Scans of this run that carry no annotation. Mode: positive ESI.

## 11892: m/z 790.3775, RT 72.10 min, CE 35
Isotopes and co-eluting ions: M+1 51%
405.948: 201; 583.641: 191; 613.295: 166; 621.152: 274; 622.045: 183; 629.905: 416; 657.313: 664; 663.168: 195
672.262: 146; 675.345: 167; 699.063: 526; 745.597: 232; 746.228: 142; 754.586: 431; 756.422: 304; 758.875: 302
767.657: 550; 772.099: 999

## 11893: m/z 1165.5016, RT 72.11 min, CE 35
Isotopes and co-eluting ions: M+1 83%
343.097: 11; 402.400: 12; 553.347: 36; 555.347: 11; 565.446: 18; 566.197: 13; 583.405: 999; 783.493: 17
1066.395: 13

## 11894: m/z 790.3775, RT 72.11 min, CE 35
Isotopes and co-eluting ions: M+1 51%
394.108: 87; 405.055: 84; 553.390: 113; 596.461: 82; 602.699: 107; 603.492: 292; 607.317: 112; 639.728: 279
661.958: 266; 701.562: 118; 704.451: 132; 717.420: 241; 738.785: 400; 758.831: 144; 763.531: 112; 772.432: 999
773.420: 289; 774.192: 89

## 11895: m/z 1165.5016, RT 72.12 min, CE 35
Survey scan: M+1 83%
343.258: 24; 495.436: 18; 553.240: 11; 555.378: 11; 566.434: 30; 568.380: 19; 583.360: 999; 584.350: 67

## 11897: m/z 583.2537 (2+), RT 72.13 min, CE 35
251.135: 51; 252.201: 34; 283.125: 84; 284.214: 52; 343.207: 999; 344.193: 612; 345.231: 84; 415.266: 44
416.247: 48; 418.349: 34; 555.349: 40; 556.375: 63; 565.272: 95; 566.345: 319; 567.389: 388; 568.413: 163
569.389: 196; 570.456: 44

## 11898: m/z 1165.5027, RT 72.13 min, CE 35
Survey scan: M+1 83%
343.160: 22; 495.287: 11; 553.364: 12; 565.234: 11; 566.405: 26; 583.440: 999

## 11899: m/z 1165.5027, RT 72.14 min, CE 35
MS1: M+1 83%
343.256: 29; 495.305: 21; 565.450: 10; 566.428: 22; 568.385: 15; 583.333: 999; 584.443: 34

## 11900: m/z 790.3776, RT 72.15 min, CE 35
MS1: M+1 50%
453.204: 274; 497.654: 243; 583.380: 300; 585.352: 420; 595.213: 300; 610.904: 308; 650.550: 283; 651.536: 161
662.570: 162; 678.574: 161; 685.219: 155; 706.276: 138; 747.659: 242; 756.942: 218; 759.414: 594; 772.508: 999
773.469: 719; 778.241: 135

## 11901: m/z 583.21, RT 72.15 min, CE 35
251.237: 55; 283.157: 58; 284.198: 20; 343.186: 999; 344.287: 78; 402.338: 21; 415.304: 39; 416.269: 16
417.375: 31; 418.359: 26; 523.353: 20; 539.378: 16; 555.365: 44; 565.327: 160; 566.359: 302; 567.529: 39
568.388: 156; 569.404: 37

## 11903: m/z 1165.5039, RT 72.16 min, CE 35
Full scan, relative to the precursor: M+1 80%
343.252: 30; 495.314: 23; 553.401: 11; 555.382: 15; 565.526: 14; 566.467: 23; 568.484: 27; 583.341: 999

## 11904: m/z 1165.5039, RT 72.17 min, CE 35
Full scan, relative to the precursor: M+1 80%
343.249: 30; 495.281: 19; 553.339: 12; 566.424: 29; 568.382: 16; 583.359: 999

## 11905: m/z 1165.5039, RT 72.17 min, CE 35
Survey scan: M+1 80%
343.205: 27; 495.263: 24; 496.371: 17; 509.358: 11; 566.376: 40; 567.380: 33; 568.416: 15; 569.398: 12
583.345: 988; 584.347: 999; 585.254: 23

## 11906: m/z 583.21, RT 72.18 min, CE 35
251.114: 58; 283.109: 76; 284.281: 14; 343.204: 999; 344.189: 114; 402.229: 24; 415.427: 42; 417.322: 42
418.365: 16; 523.365: 37; 524.440: 20; 539.407: 26; 555.365: 47; 565.400: 196; 566.388: 293; 567.761: 63
568.380: 154; 569.470: 39

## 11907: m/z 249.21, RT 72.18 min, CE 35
101.034: 31; 114.843: 312; 116.844: 95; 172.920: 999; 174.893: 64; 191.075: 12; 221.106: 16; 231.063: 64

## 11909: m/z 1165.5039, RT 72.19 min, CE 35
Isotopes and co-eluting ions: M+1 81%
343.273: 31; 344.234: 13; 495.368: 26; 496.429: 19; 555.271: 10; 565.630: 14; 566.391: 32; 567.368: 33
568.328: 24; 569.356: 18; 583.359: 999; 584.348: 919; 585.385: 19

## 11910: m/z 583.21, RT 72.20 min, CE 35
251.130: 45; 283.150: 78; 284.155: 25; 343.169: 999; 344.288: 84; 415.203: 62; 416.334: 17; 417.301: 30
418.355: 17; 510.273: 16; 523.202: 38; 539.328: 22; 555.379: 54; 565.370: 151; 566.352: 320; 567.506: 53
568.414: 150; 569.409: 33

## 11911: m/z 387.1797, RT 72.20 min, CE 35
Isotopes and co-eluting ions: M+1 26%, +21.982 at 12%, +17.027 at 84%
118.943: 212; 126.992: 470; 203.910: 185; 233.046: 226; 234.046: 156; 237.178: 134; 263.067: 581; 264.119: 999
266.216: 534; 274.249: 346; 275.208: 645; 281.100: 886; 282.149: 988; 330.874: 149; 360.237: 303; 361.218: 147
370.205: 364; 371.371: 127

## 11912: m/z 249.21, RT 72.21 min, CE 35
101.048: 24; 116.858: 100; 163.031: 22; 172.935: 999; 189.045: 34; 191.074: 24; 201.139: 12; 203.122: 58
217.052: 114; 221.040: 116; 227.801: 16; 229.035: 30; 231.055: 82

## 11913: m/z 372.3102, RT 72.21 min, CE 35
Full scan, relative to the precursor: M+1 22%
136.903: 17; 142.163: 12; 144.142: 17; 211.094: 275; 219.055: 15; 313.212: 999; 340.235: 44; 354.349: 19
355.336: 13; 356.002: 11; 357.281: 31; 358.344: 24; 372.314: 13

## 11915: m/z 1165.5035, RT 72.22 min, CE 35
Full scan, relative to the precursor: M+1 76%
343.334: 45; 344.264: 23; 415.296: 11; 495.305: 20; 496.321: 20; 554.274: 24; 566.468: 37; 567.376: 16
568.389: 33; 569.400: 15; 583.381: 976; 584.364: 999; 585.463: 57

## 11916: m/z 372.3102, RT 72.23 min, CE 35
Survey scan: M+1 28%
144.138: 17; 193.102: 11; 211.014: 359; 229.223: 19; 313.189: 999; 322.326: 11; 340.230: 27; 341.051: 12
354.292: 18; 355.299: 15; 357.037: 23; 358.364: 15

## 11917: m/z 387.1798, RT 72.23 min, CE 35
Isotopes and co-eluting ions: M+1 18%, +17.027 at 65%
118.883: 265; 127.936: 127; 214.791: 121; 233.076: 218; 234.089: 89; 245.102: 82; 246.157: 226; 263.043: 272
263.867: 465; 266.118: 228; 274.167: 311; 275.090: 698; 281.016: 692; 282.150: 999; 356.269: 133; 360.317: 188
361.245: 144; 370.164: 427

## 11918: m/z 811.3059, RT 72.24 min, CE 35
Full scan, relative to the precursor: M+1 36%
327.294: 99; 425.320: 219; 433.730: 100; 483.190: 165; 490.491: 217; 583.646: 505; 614.786: 322; 622.477: 101
630.226: 376; 630.962: 200; 669.275: 80; 690.419: 126; 733.157: 180; 751.288: 190; 766.781: 182; 773.153: 222
778.654: 126; 793.090: 999

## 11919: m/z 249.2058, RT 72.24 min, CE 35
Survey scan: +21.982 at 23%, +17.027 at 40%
100.902: 47; 116.976: 36; 149.111: 19; 172.911: 999; 189.213: 35; 203.196: 37; 205.054: 44; 207.256: 17
217.076: 20; 221.093: 64; 230.964: 81; 234.169: 24

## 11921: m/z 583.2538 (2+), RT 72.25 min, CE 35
223.055: 17; 251.115: 50; 283.210: 99; 284.255: 25; 343.176: 999; 344.318: 117; 402.363: 22; 415.350: 41
416.328: 22; 417.264: 31; 523.574: 26; 539.514: 25; 555.479: 46; 565.385: 168; 566.350: 331; 567.549: 58
568.366: 186; 569.399: 42

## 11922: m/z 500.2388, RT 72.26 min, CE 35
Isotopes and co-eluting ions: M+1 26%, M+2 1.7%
275.103: 298; 276.056: 91; 317.207: 288; 319.293: 140; 363.188: 183; 368.229: 168; 385.389: 185; 387.055: 476
394.419: 174; 401.350: 318; 434.401: 123; 437.170: 94; 470.552: 246; 473.151: 709; 481.364: 485; 482.560: 999
486.269: 658; 488.105: 167

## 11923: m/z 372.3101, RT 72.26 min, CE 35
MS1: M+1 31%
211.173: 233; 313.208: 999; 340.201: 19; 341.214: 12; 354.318: 18; 357.188: 23; 358.221: 14

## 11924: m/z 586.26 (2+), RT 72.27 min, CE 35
252.126: 64; 284.183: 67; 285.139: 55; 343.138: 422; 344.190: 999; 345.241: 878; 346.247: 168; 417.313: 71
418.106: 61; 419.284: 48; 541.230: 58; 557.378: 79; 566.652: 91; 567.480: 320; 568.351: 608; 569.336: 211
570.341: 402; 571.427: 96

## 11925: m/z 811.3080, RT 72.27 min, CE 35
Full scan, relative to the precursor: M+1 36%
497.847: 23; 584.402: 21; 596.486: 83; 629.552: 63; 630.594: 44; 660.388: 119; 673.610: 107; 675.090: 40
683.542: 118; 710.732: 17; 721.496: 72; 752.065: 282; 763.953: 29; 777.473: 224; 779.520: 145; 793.156: 999
793.898: 45

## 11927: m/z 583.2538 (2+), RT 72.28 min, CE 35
251.135: 56; 283.200: 67; 284.211: 22; 343.198: 999; 344.291: 114; 400.326: 20; 402.323: 20; 415.345: 59
417.529: 27; 418.397: 24; 523.444: 47; 539.368: 37; 555.330: 51; 565.370: 156; 566.364: 398; 567.393: 43
568.319: 179; 569.328: 48

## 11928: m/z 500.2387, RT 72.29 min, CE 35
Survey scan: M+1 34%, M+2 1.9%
296.265: 288; 387.326: 999; 399.168: 313; 422.260: 317; 423.167: 261; 429.899: 262; 453.908: 891; 455.087: 200
455.912: 406; 459.324: 267; 467.877: 522; 468.534: 233; 471.436: 257; 473.278: 252; 481.438: 203; 482.260: 232
486.470: 295; 490.514: 245

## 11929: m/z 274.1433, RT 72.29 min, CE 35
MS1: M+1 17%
84.023: 38; 98.096: 92; 98.915: 67; 110.105: 37; 117.032: 29; 131.085: 36; 134.989: 999; 135.905: 661
138.163: 30; 157.106: 48; 161.072: 245; 162.010: 359; 172.953: 92; 175.125: 124; 176.182: 139; 203.016: 358
204.007: 689; 257.207: 140

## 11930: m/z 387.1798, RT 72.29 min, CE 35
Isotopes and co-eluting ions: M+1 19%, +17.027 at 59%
126.931: 193; 144.833: 134; 214.778: 74; 233.262: 207; 263.118: 596; 263.937: 425; 265.296: 129; 266.141: 359
274.247: 457; 275.317: 855; 281.104: 347; 282.179: 999; 302.315: 71; 331.955: 211; 360.142: 183; 370.353: 275
371.340: 90; 372.419: 255

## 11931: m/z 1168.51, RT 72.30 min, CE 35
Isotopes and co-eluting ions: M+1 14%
343.369: 54; 344.333: 36; 452.247: 24; 461.109: 46; 480.443: 34; 496.567: 36; 509.155: 23; 554.448: 98
566.144: 43; 567.470: 65; 569.062: 48; 583.260: 717; 584.269: 999; 585.293: 812; 586.282: 104; 925.154: 23
1014.126: 24; 1074.258: 27

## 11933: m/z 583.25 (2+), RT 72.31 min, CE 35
251.181: 53; 283.111: 70; 284.258: 19; 343.203: 999; 344.198: 96; 402.409: 21; 415.298: 38; 416.237: 18
417.302: 32; 495.283: 17; 523.192: 23; 539.439: 19; 555.366: 44; 565.368: 156; 566.349: 321; 567.340: 39
568.312: 147; 569.371: 36

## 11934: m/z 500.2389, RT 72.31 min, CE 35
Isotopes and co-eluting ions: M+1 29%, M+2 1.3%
291.289: 511; 309.318: 330; 327.059: 210; 375.403: 382; 379.241: 364; 383.185: 137; 387.269: 470; 404.259: 562
423.455: 228; 439.218: 350; 449.716: 432; 456.921: 431; 468.460: 175; 470.183: 902; 472.128: 999; 481.468: 621
483.992: 991; 500.237: 753

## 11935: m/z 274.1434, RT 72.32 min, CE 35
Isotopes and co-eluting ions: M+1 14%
99.023: 21; 117.004: 30; 124.071: 19; 126.029: 33; 134.949: 999; 135.978: 585; 138.081: 21; 139.035: 21
140.100: 25; 161.074: 206; 162.088: 180; 175.085: 77; 176.092: 82; 203.006: 333; 204.085: 560; 205.073: 21
205.920: 27; 257.210: 118

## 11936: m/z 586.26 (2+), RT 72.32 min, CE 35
251.268: 43; 252.189: 39; 253.230: 49; 284.288: 100; 343.183: 388; 344.136: 999; 345.231: 999; 346.326: 168
417.403: 62; 419.523: 72; 525.411: 40; 541.505: 49; 557.549: 140; 567.342: 253; 568.381: 536; 569.387: 269
570.362: 330; 571.499: 92

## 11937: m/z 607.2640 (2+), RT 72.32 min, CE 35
386.260: 34; 387.363: 11; 404.181: 13; 581.343: 663; 582.501: 219; 583.404: 999; 584.338: 238; 589.510: 10
599.219: 137; 599.953: 24; 613.024: 127; 614.212: 31; 630.930: 62; 631.690: 14; 632.373: 34; 633.370: 16

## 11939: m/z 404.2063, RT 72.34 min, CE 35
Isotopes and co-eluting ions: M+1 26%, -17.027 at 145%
267.125: 32; 299.150: 44; 333.053: 31; 342.184: 32; 345.267: 40; 358.202: 45; 359.410: 41; 362.116: 39
369.202: 25; 375.432: 38; 376.219: 272; 377.302: 288; 384.176: 43; 386.435: 202; 387.179: 999; 388.177: 53
389.271: 114; 390.286: 198

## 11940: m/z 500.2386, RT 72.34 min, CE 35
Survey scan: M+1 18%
184.075: 428; 211.052: 278; 267.030: 604; 275.145: 530; 286.973: 267; 327.166: 726; 395.402: 367; 406.717: 763
409.350: 614; 427.392: 256; 437.287: 248; 451.172: 605; 457.409: 669; 469.241: 261; 483.428: 561; 486.393: 888
487.275: 467; 492.438: 999

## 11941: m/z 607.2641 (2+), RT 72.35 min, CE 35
386.321: 33; 430.172: 22; 562.273: 26; 563.243: 12; 581.389: 634; 583.390: 999; 588.388: 33; 589.334: 18
599.323: 99; 612.430: 13; 613.114: 110; 631.007: 100; 632.327: 33; 633.407: 13

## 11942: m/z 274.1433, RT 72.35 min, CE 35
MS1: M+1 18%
97.930: 40; 124.992: 40; 134.968: 999; 135.972: 874; 139.138: 50; 145.009: 55; 153.040: 44; 160.979: 138
161.991: 140; 173.209: 36; 174.084: 38; 174.964: 43; 176.077: 145; 203.094: 369; 204.098: 660; 204.864: 40
206.258: 36; 257.062: 125

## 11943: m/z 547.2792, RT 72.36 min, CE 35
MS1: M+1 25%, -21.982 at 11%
251.065: 20; 274.133: 999; 307.232: 28; 388.242: 23; 419.494: 42; 423.002: 20; 450.051: 26; 452.538: 28
455.415: 22; 461.246: 41; 475.382: 31; 488.400: 43; 493.468: 23; 505.465: 145; 519.428: 100; 528.933: 29
529.963: 35; 532.593: 35

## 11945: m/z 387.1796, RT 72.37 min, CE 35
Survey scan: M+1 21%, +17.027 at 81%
118.976: 62; 126.985: 64; 137.091: 11; 144.944: 46; 167.157: 12; 203.052: 18; 214.885: 20; 233.036: 74
245.030: 88; 263.135: 167; 265.106: 128; 274.248: 999; 278.317: 20; 280.995: 531; 327.208: 13; 359.321: 12
369.279: 100; 372.259: 11

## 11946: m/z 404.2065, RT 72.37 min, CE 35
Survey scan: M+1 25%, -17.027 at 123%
219.027: 99; 265.139: 202; 280.044: 41; 312.310: 67; 329.120: 159; 329.957: 48; 349.184: 151; 361.889: 138
375.010: 146; 376.251: 892; 377.165: 729; 377.791: 138; 385.128: 62; 386.259: 718; 387.096: 299; 388.234: 170
389.217: 997; 390.204: 999

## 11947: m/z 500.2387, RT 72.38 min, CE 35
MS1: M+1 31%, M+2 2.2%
195.105: 332; 302.119: 263; 363.965: 231; 366.993: 325; 387.814: 338; 398.163: 265; 402.468: 367; 411.202: 524
414.715: 342; 428.352: 540; 439.198: 933; 441.491: 198; 471.329: 250; 473.334: 999; 474.717: 555; 483.019: 993
487.295: 804; 491.912: 458

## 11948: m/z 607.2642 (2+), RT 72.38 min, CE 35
386.234: 58; 562.467: 21; 581.298: 582; 583.346: 999; 588.408: 52; 589.249: 17; 599.213: 105; 613.038: 118
630.591: 13; 631.232: 44; 632.318: 21; 633.184: 13

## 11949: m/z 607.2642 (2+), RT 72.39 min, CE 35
386.323: 39; 387.393: 13; 581.299: 650; 582.552: 245; 583.376: 999; 584.393: 278; 599.137: 140; 612.982: 227
614.043: 38; 630.944: 69; 632.114: 39; 633.334: 11

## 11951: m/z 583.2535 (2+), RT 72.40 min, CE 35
251.171: 43; 283.141: 96; 284.304: 19; 343.208: 999; 344.314: 140; 402.449: 19; 415.288: 42; 416.343: 27
417.331: 27; 418.309: 18; 523.438: 22; 539.379: 27; 555.350: 61; 565.414: 183; 566.388: 316; 567.387: 119
568.379: 119; 569.495: 45

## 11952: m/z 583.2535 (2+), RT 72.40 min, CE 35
251.133: 43; 283.221: 78; 284.082: 26; 343.198: 999; 344.243: 176; 400.339: 17; 415.457: 28; 416.327: 25
417.256: 26; 523.378: 34; 524.480: 17; 539.389: 27; 555.426: 43; 565.335: 151; 566.390: 377; 567.349: 134
568.334: 197; 569.371: 66

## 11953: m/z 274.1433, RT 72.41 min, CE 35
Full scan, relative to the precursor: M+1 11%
83.948: 38; 97.984: 36; 124.081: 11; 130.872: 28; 134.910: 999; 137.086: 16; 138.105: 17; 139.084: 16
144.939: 52; 152.089: 41; 161.007: 248; 172.963: 36; 175.001: 110; 187.039: 11; 201.255: 13; 203.068: 618
216.127: 14; 256.121: 49

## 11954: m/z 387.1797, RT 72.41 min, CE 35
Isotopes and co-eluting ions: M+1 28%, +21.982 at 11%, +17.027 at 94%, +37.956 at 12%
114.013: 100; 118.994: 30; 126.906: 67; 145.038: 30; 202.964: 22; 221.046: 18; 233.053: 91; 245.106: 34
263.047: 198; 265.184: 69; 274.171: 999; 281.042: 303; 327.101: 17; 340.097: 12; 344.191: 19; 344.970: 16
355.138: 30; 369.183: 99

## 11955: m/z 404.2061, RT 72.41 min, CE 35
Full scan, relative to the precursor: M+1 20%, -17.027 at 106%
152.826: 20; 281.201: 16; 337.338: 19; 339.171: 10; 339.901: 35; 355.352: 50; 369.383: 30; 375.928: 48
376.850: 70; 387.038: 999; 390.309: 22; 402.214: 19

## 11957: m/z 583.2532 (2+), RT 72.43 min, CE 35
251.129: 41; 283.151: 70; 284.151: 21; 343.183: 999; 344.191: 160; 402.177: 18; 415.296: 36; 417.283: 27
418.355: 14; 523.313: 21; 539.459: 21; 555.432: 44; 556.402: 24; 565.365: 137; 566.372: 305; 567.453: 92
568.396: 146; 569.387: 60

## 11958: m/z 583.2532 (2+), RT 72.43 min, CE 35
251.133: 49; 283.202: 55; 284.110: 24; 343.180: 999; 344.272: 178; 415.337: 28; 416.254: 22; 417.258: 37
418.336: 21; 523.321: 24; 539.428: 26; 555.327: 57; 556.425: 18; 565.445: 188; 566.386: 322; 567.373: 114
568.335: 183; 569.307: 54

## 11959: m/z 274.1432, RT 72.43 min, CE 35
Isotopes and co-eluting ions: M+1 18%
98.023: 24; 124.035: 17; 125.980: 18; 130.851: 11; 135.029: 999; 139.065: 29; 144.913: 21; 152.078: 36
161.051: 230; 173.016: 31; 174.954: 62; 187.078: 12; 203.086: 431; 205.004: 17; 244.243: 13; 246.262: 12
256.307: 39

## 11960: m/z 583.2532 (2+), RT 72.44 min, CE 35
251.125: 77; 252.151: 55; 283.123: 56; 284.239: 70; 343.203: 994; 344.294: 999; 345.288: 211; 416.271: 63
417.301: 63; 418.282: 44; 524.501: 58; 540.486: 41; 556.360: 90; 566.273: 407; 567.327: 624; 568.470: 293
569.449: 310; 570.396: 115

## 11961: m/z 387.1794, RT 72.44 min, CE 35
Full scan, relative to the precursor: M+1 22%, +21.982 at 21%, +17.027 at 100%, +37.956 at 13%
114.043: 90; 118.854: 13; 126.917: 15; 203.110: 20; 223.116: 26; 225.017: 14; 233.101: 38; 245.005: 12
262.901: 166; 265.268: 83; 274.249: 999; 281.147: 238; 327.319: 11; 344.318: 22; 344.948: 10; 355.241: 13
358.192: 18; 369.139: 68

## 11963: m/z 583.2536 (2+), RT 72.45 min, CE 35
251.110: 61; 283.132: 91; 284.141: 40; 343.189: 999; 344.279: 184; 402.205: 24; 415.201: 34; 416.332: 31
417.329: 27; 418.389: 24; 523.356: 23; 539.454: 28; 555.302: 59; 565.384: 175; 566.363: 377; 567.420: 111
568.348: 175; 569.344: 66

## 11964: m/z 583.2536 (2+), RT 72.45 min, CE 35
251.216: 57; 283.160: 93; 284.216: 30; 343.166: 999; 344.189: 209; 345.130: 27; 402.274: 29; 415.199: 64
416.197: 26; 417.306: 29; 523.391: 23; 555.354: 34; 565.413: 157; 566.353: 331; 567.359: 131; 568.312: 193
569.284: 69; 570.392: 20

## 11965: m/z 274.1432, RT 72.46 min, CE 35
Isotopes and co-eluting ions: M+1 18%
84.001: 34; 98.003: 33; 124.057: 25; 126.128: 11; 134.982: 999; 137.052: 14; 138.071: 22; 139.012: 13
144.851: 42; 152.093: 54; 161.081: 272; 173.032: 28; 175.000: 87; 203.084: 511; 205.058: 20; 255.987: 38

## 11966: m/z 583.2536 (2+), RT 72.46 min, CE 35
251.176: 60; 252.220: 48; 283.170: 68; 284.153: 48; 343.263: 999; 344.189: 928; 345.294: 193; 403.244: 31
416.334: 59; 417.371: 67; 540.465: 52; 556.371: 96; 557.473: 36; 566.417: 351; 567.392: 533; 568.346: 245
569.321: 251; 570.355: 98

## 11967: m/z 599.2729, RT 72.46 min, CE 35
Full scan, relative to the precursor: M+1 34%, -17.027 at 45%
386.254: 42; 462.309: 59; 514.215: 999; 570.544: 11; 581.288: 177; 582.409: 34; 583.369: 109; 584.338: 36

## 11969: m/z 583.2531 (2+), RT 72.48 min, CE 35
251.227: 68; 252.046: 46; 283.266: 77; 284.209: 54; 343.215: 815; 344.211: 999; 345.325: 200; 415.235: 51
416.293: 63; 524.409: 47; 540.425: 49; 556.199: 78; 565.596: 49; 566.404: 293; 567.367: 558; 568.322: 214
569.347: 241; 570.396: 129

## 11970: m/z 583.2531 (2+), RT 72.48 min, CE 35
251.159: 70; 252.019: 38; 283.070: 81; 284.226: 73; 343.173: 999; 344.181: 770; 345.286: 99; 416.248: 50
417.357: 37; 418.295: 36; 524.409: 36; 540.465: 39; 556.419: 65; 565.314: 110; 566.378: 384; 567.345: 479
568.352: 159; 569.383: 186

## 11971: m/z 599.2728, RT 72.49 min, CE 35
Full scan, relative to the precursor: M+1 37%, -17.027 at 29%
386.294: 61; 462.284: 68; 464.284: 18; 514.188: 999; 515.969: 12; 516.972: 13; 557.529: 12; 567.130: 10
581.290: 145; 582.482: 23; 583.348: 97; 584.437: 28

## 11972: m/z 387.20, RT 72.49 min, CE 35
114.075: 75; 126.975: 26; 144.943: 15; 233.135: 43; 245.037: 33; 259.309: 10; 263.030: 94; 265.223: 31
274.248: 999; 281.031: 138; 355.280: 32; 359.414: 12; 369.292: 74; 372.308: 16

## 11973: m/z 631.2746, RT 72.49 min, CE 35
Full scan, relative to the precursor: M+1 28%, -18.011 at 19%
357.414: 30; 405.314: 29; 416.032: 32; 427.243: 31; 478.350: 64; 480.390: 28; 528.174: 35; 546.350: 87
556.223: 32; 571.494: 37; 581.118: 180; 595.283: 38; 597.265: 38; 598.378: 292; 599.467: 155; 610.543: 76
613.104: 999; 613.827: 66

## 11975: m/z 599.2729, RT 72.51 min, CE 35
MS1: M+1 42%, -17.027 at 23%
359.075: 17; 386.240: 53; 462.388: 59; 464.188: 13; 514.214: 999; 555.436: 11; 581.250: 176; 582.329: 20
583.217: 70; 584.391: 86; 595.507: 12

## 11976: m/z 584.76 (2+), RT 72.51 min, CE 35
251.172: 70; 283.179: 74; 284.168: 79; 343.195: 999; 344.200: 879; 345.181: 122; 402.333: 45; 416.314: 86
417.376: 46; 418.401: 55; 524.386: 60; 540.415: 59; 556.493: 82; 565.484: 106; 566.357: 427; 567.379: 547
568.320: 216; 569.318: 231

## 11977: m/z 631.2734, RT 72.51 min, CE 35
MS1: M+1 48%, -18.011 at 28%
478.495: 85; 494.391: 32; 507.209: 29; 528.445: 31; 533.476: 28; 570.263: 69; 571.518: 30; 581.381: 343
585.053: 98; 586.625: 41; 595.157: 157; 597.201: 51; 598.570: 355; 599.490: 112; 607.974: 63; 613.242: 999
614.257: 37; 616.274: 31

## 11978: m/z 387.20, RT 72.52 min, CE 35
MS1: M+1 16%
113.952: 117; 190.796: 14; 232.983: 36; 245.097: 13; 262.979: 125; 265.137: 70; 274.230: 999; 281.119: 119
299.292: 15; 327.285: 13; 344.141: 21; 345.301: 45; 355.207: 19; 359.686: 10; 368.346: 39; 369.310: 104
372.310: 18

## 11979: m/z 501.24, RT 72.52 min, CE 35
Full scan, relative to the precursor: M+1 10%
371.780: 522; 388.170: 527; 427.252: 679; 428.233: 522; 430.333: 724; 455.041: 858; 457.250: 746; 460.514: 951
465.037: 432; 468.255: 618; 471.540: 414; 482.558: 337; 483.403: 999; 484.274: 302; 486.114: 512; 487.078: 687
492.934: 546; 494.113: 394

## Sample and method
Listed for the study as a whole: food metagenome, blank sample
Acquired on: LTQ-FT (Thermo Fisher Scientific)
Sample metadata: food: Pork sausage Vienna; organism: food metagenome
Title: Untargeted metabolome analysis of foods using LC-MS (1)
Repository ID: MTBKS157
